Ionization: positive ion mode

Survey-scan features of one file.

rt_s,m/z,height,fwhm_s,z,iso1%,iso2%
627,571.235,2.1e1,3,-,-,-
629,571.248,3.4e1,7,-,-,-
629,115.965,2.9e1,17,-,-,-
629,184.983,3.0e1,3,-,-,-
629,516.312,2.1e1,5,-,-,-
629,741.283,2.0e1,3,-,-,-
630,659.369,7.8e1,15,1,40,-
630,1375.720,2.7e1,5,-,-,-
630,568.236,1.8e1,3,-,-,-
630,1042.525,1.8e1,6,-,-,-
630,213.149,1.8e1,3,-,-,-
630,369.142,1.9e1,5,-,-,-
631,515.329,5.2e1,4,-,-,-
631,728.297,3.3e1,4,-,-,-
631,1043.532,2.4e1,3,-,-,-
631,704.333,7.4e1,10,2,73,-
631,515.320,6.9e1,4,-,-,-
631,677.373,4.6e1,5,-,-,-
631,243.210,3.4e1,5,-,-,-
631,184.986,2.9e1,4,-,-,-
632,733.301,5.1e1,13,-,-,-
632,569.247,3.9e1,8,-,-,-
632,573.236,1.9e1,4,-,-,-
632,706.331,7.0e1,8,2,52,-
632,111.983,2.4e1,11,-,-,-
632,415.209,1.7e1,4,-,-,-
632,309.203,1.7e1,6,-,-,-
632,732.792,1.7e1,3,-,-,-
633,702.343,3.4e1,4,-,-,-
633,795.194,2.0e1,7,-,-,-
633,707.319,3.3e1,8,-,-,-
634,569.237,3.5e1,3,-,-,-
634,468.302,2.1e1,5,-,-,-
634,368.148,7.3e1,17,-,-,-
635,659.358,5.0e1,12,-,-,-
635,734.299,2.1e1,3,-,-,-
635,735.287,2.1e1,4,-,-,-
635,704.321,5.5e1,6,-,-,-
635,595.288,2.5e1,6,-,-,-
636,143.960,2.8e1,10,-,-,-
636,728.290,2.6e1,5,-,-,-
636,1153.649,2.3e1,2,-,-,-
636,469.136,1.9e1,5,-,-,-
636,128.952,4.9e1,5,-,-,-
636,243.215,3.2e1,5,-,-,-
636,702.361,3.0e1,6,-,-,-
636,708.388,2.2e1,3,-,-,-
637,458.268,2.4e1,5,-,-,-
637,673.304,2.7e1,4,-,-,-
637,368.646,2.4e1,7,-,-,-
637,112.517,1.8e1,6,-,-,-
637,285.124,1.7e1,4,-,-,-
638,659.371,4.9e1,3,-,-,-
638,286.125,2.9e1,5,-,-,-
638,618.248,2.0e1,4,-,-,-
638,355.279,1.8e1,4,-,-,-
638,130.970,4.5e1,6,-,-,-
638,275.201,2.2e1,5,-,-,-
639,617.252,5.5e1,6,-,-,-
639,452.242,4.6e1,6,-,-,-
639,540.308,7.7e1,19,-,-,-
639,186.961,6.5e1,9,-,-,-
639,492.275,6.2e1,6,-,-,-
640,515.322,4.7e1,5,-,-,-
640,706.839,2.6e1,5,-,-,-
641,696.392,3.3e1,6,-,-,-
641,541.314,2.3e1,7,-,-,-
641,367.651,3.9e1,4,-,-,-
641,660.381,1.9e1,3,-,-,-
642,335.263,7.0e1,8,-,-,-
642,141.964,6.1e1,4,-,-,-
642,115.968,2.9e1,7,-,-,-
642,492.270,5.2e1,13,-,-,-
642,704.842,3.6e1,2,-,-,-
642,728.302,2.5e1,8,-,-,-
643,706.331,4.8e1,3,-,-,-
643,1152.655,2.5e1,5,-,-,-
643,733.290,4.6e1,5,-,-,-
644,478.285,2.7e1,6,-,-,-
644,243.217,2.6e1,5,-,-,-
644,140.997,2.9e1,4,-,-,-
644,571.240,2.8e1,5,-,-,-
644,706.820,2.1e1,5,-,-,-
645,368.143,5.1e1,4,2,36,-
645,595.291,2.3e1,4,-,-,-
645,287.622,2.1e1,4,-,-,-
645,355.281,2.1e1,7,-,-,-
645,143.965,2.7e1,5,-,-,-
646,140.993,2.1e1,7,-,-,-
646,113.015,1.7e1,14,-,-,-
647,521.290,5.0e1,5,-,-,-
647,130.966,4.7e1,21,-,-,-
647,115.966,3.0e1,4,-,-,-
647,154.989,2.5e1,7,-,-,-
647,458.261,1.9e1,6,-,-,-
648,140.958,1.8e1,6,-,-,-
648,140.995,2.3e1,3,-,-,-
649,115.971,2.3e1,4,-,-,-
650,143.960,3.7e1,6,-,-,-
650,169.976,2.2e1,5,-,-,-
651,243.891,1.8e1,5,-,-,-
652,184.989,3.9e1,8,-,-,-
653,617.249,4.5e1,6,-,-,-
654,348.140,3.3e1,8,-,-,-
654,333.143,2.9e1,7,-,-,-
654,577.275,8.4e1,18,-,-,-
655,159.967,1.7e1,6,-,-,-
656,128.952,5.9e1,52,-,-,-
656,241.888,4.5e1,14,-,-,-
656,111.986,3.0e1,4,-,-,-
657,186.962,7.0e1,10,-,-,-
657,595.292,2.9e1,8,-,-,-
657,330.135,2.0e1,5,-,-,-
657,112.520,1.9e1,4,-,-,-
658,1016.528,1.9e1,4,-,-,-
658,351.152,2.3e1,4,-,-,-
658,223.994,1.7e1,3,-,-,-
659,139.989,4.8e1,25,-,-,-
659,331.133,2.5e1,7,-,-,-
659,158.001,1.8e1,4,-,-,-
659,145.951,2.4e1,5,-,-,-
660,169.979,2.2e1,11,-,-,-
660,113.965,7.3e1,29,-,-,-
660,130.967,4.4e1,30,-,-,-
661,143.961,4.4e1,17,-,-,-
661,258.889,1.8e1,4,-,-,-
662,331.139,2.8e1,8,-,-,-
663,113.964,7.7e1,50,-,-,-
663,527.243,5.0e1,13,-,-,-
663,578.276,2.6e1,4,-,-,-
664,130.971,3.7e1,5,-,-,-
664,111.520,3.1e1,46,-,-,-
664,558.178,2.6e1,9,-,-,-
664,506.281,1.8e1,5,-,-,-
664,112.516,2.2e1,31,-,-,-
665,595.279,2.7e1,6,-,-,-
665,505.259,4.4e1,9,-,-,-
665,184.986,3.7e1,18,-,-,-
665,115.965,3.5e1,20,-,-,-
665,487.250,3.4e1,6,-,-,-
666,243.886,2.2e1,5,-,-,-
666,142.989,1.9e1,7,-,-,-
667,141.963,7.5e1,18,-,-,-
667,494.331,3.4e1,8,-,-,-
667,595.290,2.5e1,7,-,-,-
667,154.992,2.3e1,11,-,-,-
668,291.191,3.6e1,4,-,-,-
669,494.320,3.1e1,4,-,-,-
669,113.015,2.0e1,19,-,-,-
670,258.889,2.3e1,4,-,-,-
670,186.960,6.2e1,11,-,-,-
671,619.249,2.2e1,4,-,-,-
671,542.326,4.4e1,8,-,-,-
672,139.988,5.3e1,8,-,-,-
672,337.276,4.2e1,7,-,-,-
672,452.252,3.8e1,6,-,-,-
672,258.895,2.0e1,4,-,-,-
672,141.959,6.2e1,4,-,-,-
672,561.177,2.1e1,5,-,-,-
673,632.205,4.6e1,5,-,-,-
673,596.291,1.8e1,3,-,-,-
673,112.957,1.7e1,7,-,-,-
674,580.296,4.3e1,10,-,-,-
674,115.967,2.4e1,6,-,-,-
674,243.886,2.1e1,4,-,-,-
674,186.963,6.9e1,4,-,-,-
674,633.192,4.3e1,7,-,-,-
674,487.247,3.1e1,7,-,-,-
675,140.996,3.0e1,3,-,-,-
675,505.253,4.0e1,6,-,-,-
675,184.983,3.2e1,4,-,-,-
676,110.018,4.3e1,53,-,-,-
676,568.227,3.2e1,4,-,-,-
676,335.258,3.0e1,4,-,-,-
676,335.265,4.0e1,5,-,-,-
676,261.219,3.5e1,6,-,-,-
676,182.975,3.3e1,7,-,-,-
676,532.338,3.2e1,6,-,-,-
677,111.518,3.3e1,9,-,-,-
677,696.425,2.9e1,5,-,-,-
677,355.285,2.9e1,9,-,-,-
679,635.207,5.6e1,4,-,-,-
679,497.315,4.7e1,7,-,-,-
679,141.963,6.4e1,8,-,-,-
679,139.990,4.7e1,6,-,-,-
679,580.286,3.8e1,5,-,-,-
679,112.516,2.2e1,5,-,-,-
680,637.203,2.3e1,3,-,-,-
680,696.412,2.2e1,5,-,-,-
680,154.992,1.8e1,4,-,-,-
680,632.210,3.2e1,4,-,-,-
681,523.284,4.6e1,5,-,-,-
681,470.233,6.6e1,6,-,-,-
681,558.168,6.5e1,4,-,-,-
681,561.176,5.4e1,5,-,-,-
681,542.317,3.7e1,4,-,-,-
681,506.255,2.3e1,3,-,-,-
681,165.987,1.7e1,7,-,-,-
682,337.278,5.9e1,12,-,-,-
682,559.169,5.3e1,4,-,-,-
682,482.327,4.2e1,9,-,-,-
682,115.966,3.4e1,14,-,-,-
682,354.274,3.0e1,3,-,-,-
682,577.205,3.0e1,3,-,-,-
682,562.191,1.9e1,3,-,-,-
682,701.372,5.2e1,5,-,-,-
682,241.886,3.3e1,4,-,-,-
682,281.093,1.7e1,5,-,-,-
683,559.181,6.0e1,5,1,39,-
683,602.251,2.3e1,4,-,-,-
683,338.275,1.9e1,3,-,-,-
683,561.187,6.8e1,5,-,-,-
683,955.577,3.2e1,7,-,-,-
683,569.235,2.1e1,6,-,-,-
683,241.204,1.8e1,4,-,-,-
684,505.258,7.7e1,3,-,-,-
684,984.548,3.3e1,11,-,-,-
684,410.196,1.9e1,7,-,-,-
684,528.251,4.8e1,6,-,-,-
684,139.987,4.3e1,3,-,-,-
684,111.521,3.1e1,21,-,-,-
684,702.370,2.5e1,11,-,-,-
684,1011.517,2.4e1,4,-,-,-
684,337.168,1.8e1,6,-,-,-
684,315.202,1.7e1,6,-,-,-
685,128.955,4.4e1,4,-,-,-
685,143.964,3.7e1,7,-,-,-
685,642.239,3.6e1,6,-,-,-
686,470.237,6.0e1,16,-,-,-
686,334.242,5.7e1,4,-,-,-
686,997.625,5.4e1,9,-,-,-
686,560.178,3.9e1,7,-,-,-
686,1025.608,3.3e1,5,-,-,-
686,240.098,3.0e1,4,-,-,-
686,615.271,2.1e1,3,-,-,-
686,1080.511,2.1e1,10,-,-,-
686,619.260,6.9e1,10,-,-,-
686,701.372,5.5e1,8,-,-,-
686,529.254,3.9e1,4,-,-,-
686,240.103,2.9e1,8,-,-,-
686,453.241,2.3e1,4,-,-,-
686,140.995,1.8e1,6,-,-,-
687,336.268,5.4e1,4,-,-,-
687,259.207,4.7e1,9,-,-,-
687,506.262,2.8e1,5,-,-,-
687,633.199,8.3e1,12,-,-,-
687,635.204,7.6e1,13,-,-,-
687,500.272,7.3e1,7,-,-,-
687,412.216,4.8e1,3,-,-,-
687,413.213,3.5e1,11,-,-,-
687,289.140,2.6e1,6,-,-,-
688,561.274,3.0e1,5,-,-,-
688,229.051,2.6e1,7,-,-,-
689,287.129,3.6e1,9,-,-,-
689,546.788,3.3e1,4,-,-,-
689,558.171,6.7e1,10,-,-,-
689,539.759,2.3e1,4,-,-,-
689,1079.529,2.2e1,6,-,-,-
690,993.622,4.9e1,6,-,-,-
690,577.231,3.9e1,5,-,-,-
690,130.963,3.0e1,4,-,-,-
690,461.297,1.9e1,5,-,-,-
690,544.785,4.0e1,3,-,-,-
690,262.230,3.1e1,3,-,-,-
691,505.253,7.5e1,10,-,-,-
691,511.251,6.0e1,16,-,-,-
691,139.989,4.5e1,8,-,-,-
691,243.215,3.5e1,5,-,-,-
691,573.230,3.2e1,4,-,-,-
691,288.133,2.0e1,4,-,-,-
691,502.323,1.7e1,8,-,-,-
691,571.244,5.0e1,12,-,-,-
691,581.282,3.6e1,11,-,-,-
691,524.765,2.9e1,3,-,-,-
691,1077.489,2.9e1,7,-,-,-
691,542.769,2.5e1,5,-,-,-
691,596.302,2.3e1,5,-,-,-
691,576.247,2.2e1,3,-,-,-
691,311.027,2.2e1,9,-,-,-
691,453.248,2.0e1,4,-,-,-
691,994.644,1.9e1,4,-,-,-
692,560.380,7.9e1,14,-,-,-
692,128.951,3.7e1,7,-,-,-
692,610.237,3.6e1,7,-,-,-
692,602.240,2.8e1,5,-,-,-
692,278.625,2.5e1,3,-,-,-
692,696.420,1.9e1,3,-,-,-
692,533.348,5.7e1,7,-,-,-
692,412.208,3.8e1,7,-,-,-
692,407.187,2.5e1,5,-,-,-
692,1082.554,2.4e1,4,1,75,-
692,182.959,1.8e1,6,-,-,-
693,982.547,5.5e1,7,-,-,-
693,186.964,4.5e1,6,-,-,-
693,561.397,3.0e1,5,-,-,-
693,524.375,2.8e1,5,-,-,-
693,1009.495,2.2e1,7,-,-,-
693,1149.504,1.8e1,5,-,-,-
693,1151.520,1.8e1,6,-,-,-
693,511.259,5.0e1,7,-,-,-
693,601.276,3.8e1,3,-,-,-
693,1024.586,3.5e1,4,-,-,-
694,529.250,4.3e1,9,-,-,-
694,525.274,2.8e1,6,-,-,-
694,223.987,1.7e1,7,-,-,-
695,470.242,5.3e1,7,-,-,-
695,632.185,5.1e1,9,-,-,-
695,334.253,4.8e1,11,-,-,-
695,259.207,4.7e1,5,-,-,-
695,139.985,4.3e1,5,-,-,-
695,1054.650,2.6e1,4,-,-,-
695,286.120,2.4e1,10,-,-,-
695,1053.609,4.4e1,4,-,-,-
695,997.623,3.1e1,3,-,-,-
696,505.249,7.9e1,3,-,-,-
696,1072.487,2.6e1,8,-,-,-
696,600.202,2.0e1,6,-,-,-
696,1056.614,5.7e1,4,-,-,-
696,559.169,4.8e1,4,-,-,-
696,560.184,3.4e1,8,-,-,-
696,243.215,3.1e1,5,-,-,-
696,115.966,2.7e1,10,-,-,-
697,337.274,6.8e1,10,-,-,-
697,287.626,4.2e1,4,-,-,-
697,528.244,3.7e1,4,-,-,-
697,574.245,2.4e1,3,-,-,-
697,140.996,2.2e1,6,-,-,-
697,619.260,5.9e1,3,-,-,-
697,984.553,2.8e1,5,-,-,-
697,111.517,2.6e1,7,-,-,-
698,287.631,5.3e1,4,-,-,-
698,507.277,4.8e1,4,-,-,-
698,637.191,3.2e1,2,-,-,-
698,1077.507,2.2e1,5,-,-,-
698,407.186,2.2e1,3,-,-,-
698,546.783,3.1e1,6,-,-,-
698,182.962,2.3e1,3,-,-,-
698,461.285,2.0e1,6,-,-,-
699,545.781,4.8e1,11,-,-,-
699,336.258,3.3e1,4,-,-,-
699,143.961,3.0e1,9,-,-,-
699,452.239,6.4e1,6,-,-,-
699,141.959,6.4e1,9,-,-,-
699,569.232,5.9e1,3,-,-,-
699,636.202,3.1e1,6,-,-,-
699,515.320,3.0e1,5,-,-,-
700,597.303,4.1e1,9,-,-,-
700,674.177,1.9e1,6,-,-,-
700,544.776,3.1e1,4,-,-,-
700,335.158,2.0e1,5,-,-,-
701,581.282,3.0e1,5,-,-,-
701,617.236,2.7e1,3,-,-,-
701,548.288,2.4e1,4,-,-,-
701,406.183,2.3e1,4,-,-,-
701,241.887,3.7e1,8,-,-,-
702,544.283,3.9e1,5,-,-,-
702,542.780,1.7e1,5,-,-,-
702,632.201,4.5e1,6,-,-,-
702,583.408,2.7e1,4,-,-,-
703,454.294,7.6e1,9,-,-,-
703,620.280,2.9e1,2,-,-,-
703,635.201,6.4e1,6,-,-,-
703,571.242,3.8e1,6,-,-,-
703,182.973,3.5e1,3,-,-,-
704,141.962,6.4e1,7,-,-,-
704,478.289,4.6e1,3,-,-,-
704,262.223,2.9e1,3,-,-,-
704,515.324,2.7e1,4,-,-,-
704,311.021,2.3e1,4,-,-,-
704,407.191,2.3e1,3,-,-,-
704,184.986,4.6e1,10,-,-,-
705,335.263,7.2e1,3,-,-,-
705,243.214,3.1e1,5,-,-,-
706,544.266,2.9e1,3,-,-,-
706,570.237,2.9e1,6,-,-,-
706,130.967,2.9e1,15,-,-,-
706,311.029,1.7e1,5,-,-,-
707,580.295,2.1e1,3,-,-,-
707,113.015,2.4e1,19,-,-,-
708,241.887,4.5e1,9,-,-,-
709,507.276,7.7e1,19,-,-,-
709,471.254,6.1e1,10,-,-,-
709,530.252,2.0e1,11,-,-,-
709,498.369,1.7e1,5,-,-,-
710,186.963,6.0e1,6,-,-,-
710,112.521,2.1e1,4,-,-,-
710,141.957,5.5e1,9,-,-,-
710,130.968,3.1e1,12,-,-,-
711,490.260,3.7e1,3,-,-,-
712,139.990,6.6e1,3,-,-,-
712,143.961,4.8e1,10,-,-,-
713,165.987,2.3e1,13,-,-,-
713,560.176,2.4e1,3,-,-,-
714,128.954,4.0e1,14,-,-,-
714,113.965,7.4e1,28,-,-,-
714,223.986,2.3e1,3,-,-,-
714,563.196,1.8e1,4,-,-,-
715,507.269,5.8e1,4,-,-,-
715,528.406,3.0e1,4,-,-,-
716,141.962,8.4e1,11,-,-,-
